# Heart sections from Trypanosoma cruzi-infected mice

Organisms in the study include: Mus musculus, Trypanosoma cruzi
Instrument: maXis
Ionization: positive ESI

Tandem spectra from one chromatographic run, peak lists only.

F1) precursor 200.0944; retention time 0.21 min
m/z  abundance %
84.9621  7
89.9402  16
90.9476  100
91.9567  7
97.9686  4
100.9425  11
107.9515  21
108.9590  47
113.9645  12
114.9712  26
125.0010  8
125.9613  39
126.9729  5
128.9504  19
131.9726  9
133.9691  9
135.9466  10
146.9622  21
147.9655  6
153.9556  17
176.9798  7
194.9949  7

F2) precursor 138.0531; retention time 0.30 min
m/z  abundance %
81.0354  72
84.0447  74
95.0521  71
95.0742  100
97.0091  55
102.9247  58
105.0015  77
120.0457  40

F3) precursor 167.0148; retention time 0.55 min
m/z  abundance %
84.9596  100
85.9642  7
86.0985  8
102.9691  21
103.0549  16
120.0815  6
120.9738  8
121.0914  12
124.0192  7
138.9914  7
149.9451  6

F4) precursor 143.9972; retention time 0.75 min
m/z  abundance %
84.9595  100
93.9556  5
94.9577  11
102.9695  8
119.9502  7
126.9658  10

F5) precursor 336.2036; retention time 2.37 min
m/z  abundance %
81.0689  29
84.0489  25
84.0807  48
91.0539  79
95.0492  29
95.0844  33
97.0653  100
99.0437  49
106.0652  31
109.0672  41
118.0652  28
119.0849  34
121.0964  50
123.0567  35
123.0794  31
125.0010  35
125.0352  33
134.0948  29
145.0933  29
164.1095  30
192.0905  26
235.1187  33

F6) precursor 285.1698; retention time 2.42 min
m/z  abundance %
77.0049  30
81.0696  49
84.0816  55
91.0549  100
95.0855  30
97.0640  32
98.0649  24
105.0677  64
111.0424  23
117.0702  32
119.0884  73
121.0993  28
123.0868  40
140.0518  28
155.0908  23
168.0602  35
176.9942  21
185.0671  39
189.1265  21
219.0514  26
231.0558  19
238.0353  22

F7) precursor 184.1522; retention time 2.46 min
m/z  abundance %
81.0666  21
83.0465  18
83.0866  32
95.0878  66
97.0286  17
98.0706  14
102.0898  15
103.9454  22
105.0677  11
125.0695  21
125.9913  16
131.9783  23
139.0028  18
140.9851  13
153.0992  15
156.0887  22
156.1373  100
157.1429  11
157.9680  18
165.0903  26
166.1635  28

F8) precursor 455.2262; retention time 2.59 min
m/z  abundance %
86.0958  20
91.0541  26
95.0484  24
97.0639  12
105.0446  13
105.0713  14
109.1016  14
119.0830  12
123.0422  14
123.0814  38
125.0105  14
135.0802  15
137.0958  24
145.0990  19
172.0947  14
193.1218  13
224.1257  13
249.1921  13
313.2713  20
453.1999  17
453.2422  12
455.2257  100

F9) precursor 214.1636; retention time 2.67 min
m/z  abundance %
75.0249  14
77.0051  27
79.0215  100
81.0017  6
81.0222  5
81.0704  19
91.0593  11
93.0385  25
95.0187  9
95.0465  7
95.0843  9
97.0315  13
97.0466  18
100.0612  6
113.0303  7
113.0835  5
117.0710  31
131.0859  9
152.0667  5
155.1277  9
172.0031  5
191.1487  9

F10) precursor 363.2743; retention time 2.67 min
m/z  abundance %
79.0546  7
81.0707  5
91.0543  5
93.0374  10
95.0845  6
111.0476  6
115.0896  4
117.0738  8
121.0144  13
122.9936  9
137.0095  25
137.0986  5
139.0204  8
153.0067  17
154.0060  7
155.0021  7
155.0218  25
156.9983  13
171.0143  100
172.0176  5
194.0292  6
363.2771  4

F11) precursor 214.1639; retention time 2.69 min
m/z  abundance %
75.0258  7
77.0056  7
77.0424  8
79.0217  100
79.0584  6
80.0209  8
85.0478  4
95.0181  12
97.0317  13
105.0398  4
115.0564  5
117.0702  9
119.0390  3
125.0563  4
136.0861  3
143.0874  3
145.0421  4
150.1395  4
155.0745  3
156.9225  5
173.1349  6
191.1474  8

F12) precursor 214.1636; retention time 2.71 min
m/z  abundance %
75.0266  14
77.0053  9
77.0403  6
79.0209  100
85.0460  3
95.0193  7
97.0322  9
99.0608  4
109.0984  3
113.0846  3
117.0714  11
118.0696  5
123.0774  5
128.0679  4
129.0704  5
130.0603  3
134.0201  4
145.1011  5
150.0223  3
173.1363  6
191.1507  16
214.1648  5

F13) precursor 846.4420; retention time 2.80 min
m/z  abundance %
83.0487  6
85.0279  4
86.0962  3
87.0461  2
91.0542  3
107.0858  28
108.0892  4
110.0714  2
111.0453  4
119.0861  100
120.0889  9
129.0553  3
133.0654  3
135.0808  45
136.0864  5
184.0738  5
281.1397  5
415.2119  9
416.2167  3
437.1947  15
438.1995  2

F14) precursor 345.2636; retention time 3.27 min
m/z  abundance %
83.0470  32
84.0800  14
89.0563  11
91.0540  11
93.0679  17
99.0357  13
101.0608  100
111.0444  23
123.0776  13
129.0543  12
130.0734  13
152.9873  12
157.1015  10
171.0221  11
190.9608  12
202.1689  12
205.0767  13
230.2043  15
231.1716  12
239.9456  15
255.1965  12
274.2585  10

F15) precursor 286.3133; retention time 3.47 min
m/z  abundance %
80.0575  15
83.0833  14
84.0818  11
85.0871  18
116.9887  15
124.9970  12
133.1011  16
135.0694  14
136.9307  12
142.9806  12
151.1095  13
160.9742  14
173.1336  12
185.0761  16
210.8853  15
210.9399  17
212.8807  13
254.1287  19
268.3002  100
269.3067  41
284.3379  36
286.3142  52

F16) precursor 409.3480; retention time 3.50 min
m/z  abundance %
129.0705  25
157.1027  88
167.0856  27
169.1004  35
180.0965  38
181.1009  59
182.1104  32
183.1181  39
184.0688  26
193.1018  50
194.1165  36
195.1175  66
197.1332  23
208.1218  35
209.1341  51
211.1539  29
223.1553  21
235.1472  38
250.1744  31
263.1800  24
391.3356  100
392.3461  22

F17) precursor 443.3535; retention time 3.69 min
m/z  abundance %
79.0538  59
81.0703  88
83.0899  34
93.0691  62
95.0467  28
97.0639  32
105.0686  100
107.0841  44
117.0691  38
119.0859  31
121.1014  40
135.1147  28
137.0587  25
142.0803  25
145.1016  33
147.0820  54
159.0815  27
175.0160  33
191.1031  28
199.1121  25
209.1322  38
311.2998  46

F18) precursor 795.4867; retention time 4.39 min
m/z  abundance %
81.0700  4
83.0501  4
83.0849  4
85.1015  2
86.0962  21
91.0547  2
95.0864  2
101.0600  2
102.0578  2
104.1072  2
105.0719  3
111.0463  4
119.0843  3
121.1027  2
125.0012  22
129.0558  2
143.0113  2
184.0741  100
185.0768  12
186.0789  2
669.3473  2
795.4854  36

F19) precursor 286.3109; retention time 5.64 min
m/z  abundance %
98.9842  13
105.0679  9
117.0691  9
133.9764  8
163.1023  8
252.2064  9
284.2941  7
286.3120  100

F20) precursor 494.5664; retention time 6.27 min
m/z  abundance %
83.0864  2
86.0701  2
86.0986  2
98.9874  2
141.0674  2
174.0935  2
184.0756  7
226.2528  2
242.2850  3
254.2852  12
255.2913  5
256.2901  2
270.3144  2
282.3151  2
352.3755  2
464.5262  3
474.3165  2
490.7045  2
492.2498  2
492.4691  2
492.5433  7
494.5683  100

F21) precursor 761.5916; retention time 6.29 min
m/z  abundance %
81.0699  4
83.0857  4
86.0967  23
95.0857  4
97.1013  3
125.0003  19
135.1177  2
184.0746  100
185.0772  6
577.5201  4
605.5511  2
617.5870  4

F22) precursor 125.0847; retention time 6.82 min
m/z  abundance %
83.0616  100
83.1153  14
84.0463  30
84.0598  47
125.0871  89

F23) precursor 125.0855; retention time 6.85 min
m/z  abundance %
83.0605  90
84.0441  100
125.0857  42

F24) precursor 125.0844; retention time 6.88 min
m/z  abundance %
83.0609  16
96.0545  16
107.0583  20
125.0844  100

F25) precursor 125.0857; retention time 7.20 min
m/z  abundance %
81.0688  13
83.0602  100
84.0533  34
85.0275  23
100.9484  10

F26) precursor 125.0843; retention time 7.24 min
m/z  abundance %
82.0567  19
83.0621  100
84.0441  30

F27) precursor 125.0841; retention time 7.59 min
m/z  abundance %
79.0521  25
80.0532  35
81.0530  25
83.0604  94
84.0573  49
91.0533  39
107.0592  30
125.0833  100

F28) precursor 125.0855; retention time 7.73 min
m/z  abundance %
82.0642  16
83.0615  100
97.0792  19
107.0598  14
125.0854  39

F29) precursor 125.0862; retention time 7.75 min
m/z  abundance %
83.0561  27
83.9398  11
84.0591  18
125.0871  100

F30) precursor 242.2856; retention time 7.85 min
m/z  abundance %
79.0194  12
81.0682  13
85.0994  13
113.0176  19
119.0872  11
145.0464  13
200.1065  8
242.2885  100

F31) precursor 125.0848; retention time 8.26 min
m/z  abundance %
79.0574  8
81.0448  9
83.0615  100
84.0409  16

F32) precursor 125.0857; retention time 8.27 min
m/z  abundance %
83.0600  100
84.0520  18
105.0446  15
107.0614  64
107.0841  16
125.0885  78

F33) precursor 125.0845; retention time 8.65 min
m/z  abundance %
83.0604  100
84.0429  18
95.0617  14
96.0442  12
107.0597  19
125.0860  91

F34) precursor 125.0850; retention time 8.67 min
m/z  abundance %
82.0676  12
83.0612  35
84.0527  14
85.0391  11
97.0745  10
107.0604  29
108.0714  16
110.0844  10
125.0885  100

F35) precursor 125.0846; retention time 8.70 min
m/z  abundance %
79.0377  48
80.0477  26
83.0610  80
84.0546  21
107.0599  71
108.0554  23
125.0832  100

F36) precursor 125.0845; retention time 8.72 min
m/z  abundance %
80.0500  31
81.0471  16
83.0606  100
84.0417  16
84.0544  15
92.0401  11
107.0595  45
108.0567  15
125.0844  59

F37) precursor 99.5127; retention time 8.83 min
m/z  abundance %
88.0035  62
92.9440  25
95.5034  19
97.0107  100

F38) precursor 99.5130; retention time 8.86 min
m/z  abundance %
74.9358  14
84.9480  6
88.0056  25
88.9995  5
92.9483  21
95.0084  4
97.0097  100
97.0730  2
98.0080  12

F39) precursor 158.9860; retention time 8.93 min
m/z  abundance %
76.9322  37
77.9325  6
90.9495  14
92.9486  17
93.9538  5
94.9439  100
96.9403  10
100.9453  9
112.9534  39
114.9674  6
115.9650  15
117.9692  14
118.9677  22
130.9710  12
134.9581  8
137.9686  6
153.9587  10

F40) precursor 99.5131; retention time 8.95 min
m/z  abundance %
74.9359  7
79.0018  20
79.0399  4
88.0077  36
90.9486  9
93.9442  7
96.0093  14
97.0099  100
98.0042  12

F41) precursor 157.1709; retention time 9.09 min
m/z  abundance %
74.9373  29
83.0905  13
84.0691  9
85.0807  6
90.9459  4
92.9475  23
94.9445  15
97.0062  8
102.9469  7
107.0585  9
110.9584  6
131.9726  6
133.9735  9
135.9692  9
140.1456  40
141.1427  9
151.9756  8
154.9362  9
157.1707  100

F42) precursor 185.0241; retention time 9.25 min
m/z  abundance %
84.9603  28
88.9419  9
90.9485  26
97.0654  9
98.9596  9
106.0283  10
108.9570  13
110.9742  12
112.9517  9
112.9765  9
113.9650  14
116.0614  10
116.9714  100
117.9785  29
118.9650  14
119.9638  16
126.9678  20
132.9610  9
133.0191  10
134.0093  10
138.9896  17
161.9088  10
